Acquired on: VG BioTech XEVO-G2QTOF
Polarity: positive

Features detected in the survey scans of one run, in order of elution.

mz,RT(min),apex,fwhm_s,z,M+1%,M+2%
253.178,4.44,4.1e2,5,-,-,-
339.109,4.44,3.8e2,12,-,-,-
158.003,4.44,3.8e2,10,-,-,-
169.977,4.44,2.6e2,3,-,-,-
423.295,4.44,2.4e2,10,-,-,-
887.427,4.44,2.1e2,3,-,-,-
221.186,4.44,1.5e2,8,-,-,-
135.117,4.44,1.3e2,2,-,-,-
605.261,4.45,4.5e2,3,-,-,-
157.999,4.45,3.7e2,8,-,-,-
609.285,4.45,3.4e2,5,-,-,-
457.287,4.45,2.5e2,7,-,-,-
409.155,4.45,2.4e2,7,-,-,-
416.263,4.45,2.1e2,3,-,-,-
440.247,4.45,1.8e2,4,-,-,-
559.225,4.45,1.6e2,4,-,-,-
372.205,4.45,1.5e2,2,-,-,-
611.306,4.45,1.4e2,2,-,-,-
130.122,4.46,4.7e2,3,-,-,-
622.267,4.46,4.2e2,5,-,-,-
371.212,4.46,3.9e2,4,-,-,-
1018.398,4.46,3.8e2,3,2,107,-
485.247,4.46,3.0e2,15,-,-,-
1357.840,4.46,2.3e2,3,-,-,-
130.007,4.46,2.0e2,35,-,-,-
181.122,4.46,1.8e2,17,-,-,-
1358.188,4.46,1.8e2,2,-,-,-
516.206,4.46,1.3e2,4,-,-,-
217.159,4.46,4.1e2,2,-,-,-
163.038,4.46,3.4e2,2,-,-,-
1357.859,4.46,2.6e2,3,-,-,-
423.288,4.46,2.2e2,3,-,-,-
623.262,4.46,2.1e2,7,-,-,-
682.240,4.46,1.6e2,3,-,-,-
453.252,4.46,1.4e2,8,-,-,-
414.186,4.47,3.6e2,2,1,35,-
844.301,4.47,2.6e2,3,-,-,-
1357.520,4.47,2.4e2,4,-,-,-
622.244,4.47,2.4e2,4,-,-,-
665.300,4.47,1.8e2,3,-,-,-
